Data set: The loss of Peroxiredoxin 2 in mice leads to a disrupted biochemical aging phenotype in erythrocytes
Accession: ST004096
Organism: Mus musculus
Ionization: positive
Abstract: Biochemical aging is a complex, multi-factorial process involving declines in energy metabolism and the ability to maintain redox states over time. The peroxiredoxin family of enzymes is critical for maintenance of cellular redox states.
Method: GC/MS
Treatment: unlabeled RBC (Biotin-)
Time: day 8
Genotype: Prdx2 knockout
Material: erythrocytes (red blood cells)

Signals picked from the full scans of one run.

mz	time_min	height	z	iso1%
218.3	5.72	9.0e4	1	23
96.1	5.72	7.5e4	-	-
144.3	5.73	2.2e5	-	-
146.4	5.73	1.1e5	-	-
145.1	5.73	6.8e4	-	-
120.1	5.73	6.3e4	-	-
174.4	5.74	8.3e4	-	-
202.2	5.74	1.5e5	1	17
131.0	5.74	9.6e4	-	-
57.2	5.74	6.3e4	-	-
130.2	5.74	2.5e5	-	-
72.3	5.74	1.8e5	-	-
174.2	5.74	1.1e5	-	-
148.2	5.74	1.0e5	-	-
281.1	5.75	1.7e5	-	-
131.3	5.78	6.8e4	-	-
281.1	5.78	1.5e5	1	30
133.0	5.79	9.3e4	-	-
255.0	5.79	6.3e4	-	-
210.2	5.80	6.7e4	-	-
72.1	5.81	1.6e5	-	-
175.6	5.81	6.9e4	-	-
191.0	5.83	1.8e5	-	-
146.3	5.83	9.4e4	-	-
56.0	5.87	6.5e4	-	-
193.3	5.88	6.2e4	-	-
206.5	5.90	1.5e5	-	-
209.1	5.90	1.0e5	-	-
205.9	5.90	6.9e4	-	-
149.1	5.90	6.4e4	-	-
281.1	5.93	1.3e5	-	-
76.2	5.93	1.1e5	-	-
131.1	5.93	6.1e4	-	-
206.1	5.94	7.3e4	-	-
95.9	5.95	8.0e4	-	-
100.0	5.95	6.5e4	-	-
208.1	5.96	1.6e5	-	-
145.6	5.96	6.7e4	-	-
281.1	5.97	9.5e4	-	-
66.2	6.00	1.1e5	-	-
